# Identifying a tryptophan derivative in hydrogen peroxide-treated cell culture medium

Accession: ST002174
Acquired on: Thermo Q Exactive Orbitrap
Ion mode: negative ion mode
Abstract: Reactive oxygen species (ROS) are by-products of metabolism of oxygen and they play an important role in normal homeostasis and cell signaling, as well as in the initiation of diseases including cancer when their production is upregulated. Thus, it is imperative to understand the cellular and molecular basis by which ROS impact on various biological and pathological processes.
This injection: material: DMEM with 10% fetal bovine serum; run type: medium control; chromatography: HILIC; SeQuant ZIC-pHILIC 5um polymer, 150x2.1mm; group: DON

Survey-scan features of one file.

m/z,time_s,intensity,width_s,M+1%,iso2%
220.0334,215,6.7e4,19,-,-
273.0607,215,6.6e4,15,-,-
206.0463,215,5.3e4,125,-,-
256.0952,215,4.8e4,19,-,-
146.9650,215,4.6e4,21,-,-
160.0871,215,3.2e4,78,-,-
78.2948,215,3.1e4,9,-,-
88.3874,215,2.9e4,11,-,-
162.9592,216,9.5e4,58,-,-
205.0725,216,8.1e4,56,-,-
215.9591,216,7.3e4,11,-,-
905.0652,216,5.8e4,17,-,-
279.3474,216,5.7e4,13,-,-
91.0389,216,5.1e4,35,-,-
203.0014,216,5.0e4,10,-,-
278.1160,216,4.9e4,44,-,-
199.0065,216,4.8e4,22,-,-
199.5041,216,4.6e4,11,-,-
133.8878,216,4.6e4,21,-,-
100.5652,216,3.4e4,16,-,-
69.0052,218,2.0e5,16,-,-
202.0286,218,1.9e5,19,-,-
105.0546,218,1.1e5,24,-,-
164.0344,218,8.6e4,24,-,-
144.0443,218,8.1e4,8,-,-
72.6051,218,4.4e4,11,-,-
157.1321,218,4.1e4,22,-,-
165.0548,218,3.8e4,22,-,-
88.3870,218,3.3e4,23,-,-
188.0346,219,1.8e5,23,-,-
156.9422,219,5.2e4,35,-,-
116.9335,219,5.1e4,14,-,-
204.9127,219,3.6e4,34,-,-
205.1083,219,3.6e4,44,-,-
190.0503,220,1.5e5,42,-,-
144.9745,220,1.1e5,403,-,-
113.0011,220,7.3e4,16,-,-
217.7539,220,6.0e4,15,-,-
214.9667,220,5.5e4,10,-,-
112.9004,220,5.3e4,10,-,-
228.9316,220,4.4e4,53,-,-
272.0187,220,3.2e4,22,-,-
151.0391,221,1.7e5,16,-,-
213.0553,221,9.5e4,10,-,-
83.0249,221,7.8e4,9,-,-
234.0769,221,5.8e4,51,-,-
149.0822,221,5.2e4,18,-,-
138.0186,221,4.3e4,13,-,-
197.9682,221,3.4e4,10,-,-
245.1030,221,3.4e4,42,-,-
194.1109,221,3.3e4,16,-,-
222.9146,221,2.5e4,18,-,-
253.2173,221,2.4e4,19,-,-
171.0113,223,6.6e4,19,-,-
96.9838,223,2.6e4,22,-,-
126.0550,223,2.6e4,70,-,-
131.0703,224,2.0e5,32,-,-
172.9906,224,1.7e5,12,-,-
137.0233,224,1.6e5,17,-,-
146.0462,224,1.1e5,8,-,-
80.0107,224,9.0e4,77,-,-
220.0837,224,6.9e4,44,-,-
191.0566,224,6.9e4,14,-,-
232.0838,224,6.0e4,28,-,-
147.0554,224,6.0e4,12,-,-
158.0351,224,5.8e4,10,-,-
172.0508,224,5.3e4,44,-,-
173.0573,224,5.2e4,8,-,-
110.0237,224,4.9e4,29,-,-
268.0953,224,4.6e4,58,-,-
188.0822,224,4.1e4,7,-,-
258.1107,224,3.9e4,9,-,-
163.0697,224,3.7e4,31,-,-
185.0574,224,3.6e4,25,-,-
230.0681,224,3.5e4,9,-,-
259.0948,224,3.4e4,31,-,-
173.0654,224,2.6e4,7,-,-
220.1784,224,2.6e4,17,-,-
180.0329,225,9.0e4,19,-,-
188.9386,225,7.9e4,138,-,-
192.0660,225,7.6e4,54,-,-
122.9665,225,7.3e4,154,-,-
150.0340,225,6.7e4,9,-,-
121.0525,225,4.8e4,9,-,-
174.9540,225,2.3e4,19,-,-
93.0178,227,2.4e5,5,-,-
136.0475,227,4.9e4,26,-,-
174.0553,227,4.4e4,13,-,-
151.0004,227,3.9e4,8,-,-
160.0429,227,2.8e4,35,-,-
94.9631,228,2.8e4,13,-,-
103.0753,228,2.8e4,14,-,-
179.0107,229,8.6e4,13,-,-
149.9672,229,4.8e4,9,-,-
178.0536,229,3.6e4,23,-,-
242.0069,230,3.7e4,14,-,-
166.9770,232,3.8e4,6,-,-
143.0816,233,4.1e4,61,-,-
147.0303,234,8.2e4,58,-,-
187.0984,234,4.8e4,18,-,-
253.0843,234,4.1e4,21,-,-
222.0781,234,3.3e4,14,-,-
186.0415,234,3.0e4,53,-,-
125.0539,234,2.9e4,58,-,-
150.0493,234,2.6e4,56,-,-
122.0237,234,2.6e4,21,-,-
106.0600,237,2.1e5,15,-,-
91.0365,237,1.2e5,10,-,-
107.0556,237,8.1e4,30,-,-
249.0893,237,2.6e4,62,-,-
166.9776,238,9.8e4,10,-,-
241.0729,238,6.1e4,27,-,-
305.0240,238,5.6e4,27,-,-
184.9673,238,4.7e4,10,-,-
181.9732,238,4.5e4,15,-,-
108.0443,238,3.9e4,38,-,-
125.1078,238,3.8e4,13,-,-
288.0384,238,3.3e4,10,-,-
241.1204,238,3.2e4,55,-,-
72.0080,238,3.0e4,164,-,-
111.0382,238,3.0e4,54,-,-
235.1702,238,2.9e4,30,-,-
135.0189,238,2.6e4,49,-,-
145.0591,238,2.5e4,56,-,-
115.0502,239,4.6e4,57,-,-
214.1094,239,4.3e4,18,-,-
254.1160,239,3.0e4,25,-,-
146.0481,239,2.7e4,57,-,-
101.0346,239,2.4e4,48,-,-
209.0451,241,8.6e4,52,-,-
149.0824,241,4.9e4,33,-,-
177.0410,241,4.3e4,8,-,-
85.9985,241,3.8e4,33,-,-
99.0553,241,3.5e4,34,-,-
114.0549,241,3.5e4,71,-,-
110.0712,241,2.8e4,56,-,-
195.0881,241,2.8e4,49,-,-
185.0827,242,2.1e5,23,-,-
117.0195,242,2.1e5,62,-,-
135.0554,242,1.9e5,54,-,-
143.0354,242,1.0e5,19,-,-
191.0568,242,9.2e4,12,-,-
137.0710,242,6.7e4,50,-,-
123.0302,242,6.7e4,55,-,-
199.0620,242,6.3e4,17,-,-
174.0413,242,6.2e4,8,-,-
270.1110,242,6.1e4,13,-,-
117.0447,242,5.9e4,62,-,-
123.0189,242,5.8e4,67,-,-
215.0932,242,5.7e4,23,-,-
148.0700,242,5.6e4,25,-,-
125.0709,242,5.4e4,76,-,-
226.1095,242,5.4e4,22,-,-
151.0697,242,5.1e4,69,-,-
213.0777,242,5.0e4,23,-,-
199.0812,242,5.0e4,14,-,-
219.0884,242,5.0e4,36,-,-
181.0723,242,5.0e4,36,-,-
131.0433,242,4.9e4,63,-,-
93.0448,242,4.9e4,61,-,-
149.0711,242,4.7e4,57,-,-
215.0682,242,4.6e4,26,-,-
132.0193,242,4.5e4,56,-,-
181.0512,242,4.4e4,11,-,-
250.0846,242,4.3e4,21,-,-
253.1207,242,4.2e4,28,-,-
119.0434,242,4.2e4,49,-,-
131.0604,242,3.9e4,47,-,-
203.0569,242,3.9e4,9,-,-
176.0458,242,3.7e4,18,-,-
214.0923,242,3.6e4,25,-,-
170.0715,242,3.4e4,24,-,-
109.0601,242,3.3e4,50,-,-
195.0671,242,3.3e4,14,-,-
203.0762,242,3.2e4,55,-,-
217.0920,242,3.2e4,47,-,-
203.0680,242,3.2e4,15,-,-
217.0726,242,3.2e4,18,-,-
132.0305,242,3.2e4,6,-,-
284.1268,242,3.1e4,29,-,-
202.1093,242,3.1e4,44,-,-
166.0977,242,3.1e4,56,-,-
132.0831,242,3.1e4,17,-,-
206.1042,242,3.0e4,42,-,-
244.1202,242,2.8e4,62,-,-
178.0978,242,2.7e4,17,-,-
108.0466,242,2.7e4,28,-,-
190.0615,242,2.6e4,19,-,-
129.0448,242,2.6e4,18,-,-
235.0735,242,2.5e4,14,-,-
124.0519,242,2.5e4,12,-,-
164.0201,243,1.3e5,26,-,-
128.0165,250,8.4e4,38,-,-
180.0151,251,1.9e5,34,-,-
132.0479,251,1.4e5,34,-,-
188.9856,251,1.1e5,11,-,-
152.0377,251,9.7e4,29,14,-
105.0585,251,5.9e4,11,-,-
116.0423,251,3.9e4,33,-,-
353.0495,251,2.9e4,24,-,-
94.9968,252,2.4e4,13,-,-
153.0772,255,2.8e4,58,-,-
85.0396,255,2.4e4,12,-,-
134.0462,256,1.2e5,35,-,-
293.9195,256,8.1e4,16,-,-
154.9977,256,7.2e4,16,-,-
93.0277,256,4.1e4,48,-,-
206.9843,256,3.7e4,21,-,-
96.0444,256,3.5e4,70,-,-
83.0102,256,3.0e4,54,-,-
159.8859,256,2.4e4,19,-,-
106.0599,258,2.2e5,6,-,-
196.8662,258,4.7e4,14,-,-
223.7979,258,4.5e4,20,-,-
136.8621,258,3.9e4,17,-,-
212.8343,259,8.0e4,14,-,-
194.8680,259,5.1e4,15,-,-
205.8666,259,4.9e4,15,-,-
83.0376,259,2.9e4,48,-,-
107.9330,261,8.4e4,20,-,-
98.9480,261,8.3e4,6,-,-
125.8980,261,8.1e4,26,-,-
203.8684,261,5.3e4,14,-,-
203.8338,261,2.9e4,15,-,-
132.8668,262,1.8e5,25,-,-
105.9349,262,1.6e5,22,-,-
125.8992,262,1.4e5,23,-,-
195.9684,262,9.5e4,22,-,-
295.9175,262,8.5e4,15,-,-
93.0186,262,6.2e4,6,-,-
204.9861,262,6.2e4,22,-,-
214.8325,262,6.0e4,14,-,-
221.8001,262,4.5e4,24,-,-
130.9301,262,2.9e4,19,-,-
216.8298,262,2.6e4,9,-,-
194.9731,262,2.5e4,13,-,-
100.9451,262,2.3e4,5,-,-
304.8832,262,2.2e4,9,-,-
172.0396,263,2.4e5,43,-,-
134.8637,263,9.2e4,23,-,-
154.9415,263,7.4e4,22,-,-
158.0814,263,5.7e4,61,-,-
134.8651,263,5.2e4,21,-,-
204.9342,263,4.7e4,20,-,-
197.9665,263,4.7e4,16,-,-
159.0555,263,4.2e4,20,-,-
84.0444,263,3.8e4,53,-,-
233.9844,263,3.2e4,17,-,-
131.0203,263,2.9e4,40,-,-
225.7953,263,2.9e4,22,-,-
115.0026,263,2.7e4,36,-,-
96.0193,263,2.7e4,49,-,-
96.9345,263,2.4e4,12,-,-
148.0870,263,2.4e4,73,-,-
144.0445,264,1.5e5,7,-,-
178.0502,264,1.4e5,44,-,-
80.0243,264,6.2e4,50,-,-
114.0186,264,5.6e4,116,-,-
94.0036,264,4.1e4,29,-,-
173.0654,264,3.7e4,50,-,-
162.9810,264,3.4e4,34,-,-
106.0995,264,3.4e4,59,-,-
245.1154,264,3.2e4,52,-,-
97.0648,264,3.0e4,47,-,-
191.0761,264,2.7e4,62,-,-
199.0984,264,2.5e4,18,-,-
179.0931,266,6.2e4,47,-,-
127.8963,266,4.6e4,25,-,-
121.0521,266,4.0e4,15,-,-
175.0982,266,3.4e4,65,-,-
135.0383,266,3.4e4,34,-,-
181.0513,266,2.7e4,35,-,-
293.1760,266,2.6e4,108,-,-
279.1111,266,2.5e4,25,-,-
109.0189,266,2.5e4,60,-,-
203.0681,266,2.5e4,31,-,-
160.9485,266,2.3e4,223,-,-
217.1087,266,2.3e4,13,-,-
148.9999,267,1.0e5,20,-,-
107.0150,267,9.5e4,32,-,-
112.0505,267,4.4e4,72,-,-
139.0696,267,3.3e4,31,-,-
162.0857,267,2.3e4,12,-,-
165.0409,268,3.0e4,43,-,-
162.9020,271,2.0e5,14,-,-
173.0430,271,2.3e4,11,-,-
144.0445,272,2.5e5,14,-,-
164.8991,272,1.2e5,12,-,-
166.8962,272,2.4e4,7,-,-
106.0602,273,1.7e5,17,-,-
113.0346,273,8.6e4,74,-,-
94.9967,273,2.4e4,12,-,-
162.0553,275,9.0e4,28,-,-
190.0536,275,3.2e4,48,-,-
133.0860,275,2.3e4,18,-,-
94.9626,276,3.7e4,128,-,-
99.0441,278,3.1e4,40,-,-
164.0378,278,2.7e4,40,-,-
156.9421,280,3.5e4,32,-,-
122.0363,280,2.6e4,23,-,-
178.0264,282,4.5e4,20,-,-
126.9349,282,3.2e4,18,-,-
106.0206,283,1.3e5,18,-,-
128.9319,285,2.4e4,18,-,-
137.0823,286,7.3e4,21,-,-
242.0127,286,6.5e4,13,-,-
357.0621,286,4.6e4,20,-,-
201.1239,286,3.8e4,32,-,-
184.9673,286,2.7e4,36,-,-
186.1128,287,1.1e5,46,-,-
176.0379,287,6.2e4,35,-,-
143.0353,287,4.9e4,6,-,-
298.9137,287,3.8e4,93,-,-
141.9228,288,2.6e4,106,-,-
329.0929,290,3.6e4,43,-,-
146.9650,290,2.3e4,51,-,-
107.0559,292,3.0e4,12,-,-
155.0704,299,6.1e4,20,-,-
194.0452,299,2.8e4,20,-,-
127.0026,302,4.2e4,20,-,-
117.0546,303,1.5e5,34,-,-
88.0474,303,3.7e4,31,-,-
231.1347,303,3.0e4,40,-,-
205.1089,303,2.4e4,54,-,-
183.0517,303,2.3e4,48,-,-
146.0271,307,1.7e5,24,-,-
267.0909,307,4.7e4,46,-,-
193.9944,308,1.8e5,23,-,-
144.0656,308,3.8e4,38,-,-
133.0408,308,3.4e4,14,-,-
178.0462,308,2.8e4,34,-,-
137.0346,311,1.3e5,31,-,-
168.9986,311,4.4e4,16,-,-
151.0060,311,4.1e4,26,-,-
105.9804,311,2.4e4,15,-,-
106.0599,314,1.8e5,16,-,-
177.9994,314,7.6e4,21,-,-
135.9699,314,2.3e4,59,-,-
248.9974,315,7.4e4,25,-,-
213.0116,315,2.7e4,43,-,-
138.0550,317,3.0e4,42,-,-
87.0189,317,2.6e4,37,-,-
167.0470,318,4.3e4,36,-,-
82.0287,321,2.3e5,15,-,-
85.0284,322,1.9e5,31,-,-
107.0148,322,1.0e5,15,-,-
179.0567,322,6.7e4,11,-,-
134.0542,322,6.5e4,23,-,-
159.0303,322,5.7e4,15,-,-
191.0568,322,5.6e4,38,-,-
226.0842,322,5.5e4,29,-,-
106.0995,322,5.2e4,12,-,-
266.1160,322,4.8e4,32,-,-
220.0836,322,4.3e4,12,-,-
174.0413,322,3.9e4,10,-,-
165.0408,322,3.8e4,8,-,-
215.1046,322,3.7e4,40,-,-
120.0431,322,3.6e4,29,-,-
135.9865,322,3.4e4,19,-,-
191.0761,322,3.3e4,49,-,-
222.0782,322,2.8e4,25,-,-
132.0305,322,2.7e4,11,-,-
106.0601,323,2.4e5,6,-,-
116.0243,323,1.9e5,27,-,-
84.0192,323,1.8e5,30,-,-
188.0571,323,1.4e5,45,-,-
117.0196,323,1.3e5,49,-,-
201.0777,323,1.2e5,19,-,-
211.0733,323,1.2e5,25,-,-
243.0997,323,1.2e5,18,-,-
93.0084,323,1.1e5,18,-,-
199.0731,323,1.1e5,27,-,-
107.0557,323,9.7e4,11,-,-
196.0622,323,8.1e4,51,-,-
227.1047,323,7.1e4,26,-,-
170.0464,323,6.8e4,15,-,-
119.0352,323,6.8e4,22,-,-
178.0726,323,6.8e4,17,-,-
143.0353,323,6.7e4,18,-,-
241.0840,323,6.7e4,17,-,-
150.0299,323,6.2e4,26,-,-
132.0386,323,6.1e4,51,-,-
146.0462,323,6.0e4,18,-,-
89.0134,323,5.9e4,29,-,-
109.0507,323,5.9e4,18,-,-
197.0575,323,5.7e4,10,-,-
80.0243,323,5.6e4,15,-,-
155.0354,323,5.5e4,19,-,-
205.0725,323,5.5e4,21,-,-
224.0938,323,5.2e4,22,-,-
242.1045,323,5.0e4,25,-,-
160.0700,323,4.8e4,21,-,-
240.1000,323,4.7e4,17,-,-
251.1049,323,4.7e4,22,-,-
154.0612,323,4.5e4,23,-,-
93.0448,323,4.3e4,31,-,-
115.0291,323,4.1e4,14,-,-
269.1157,323,4.1e4,25,-,-
215.0682,323,4.1e4,25,-,-
226.0731,323,3.9e4,12,-,-
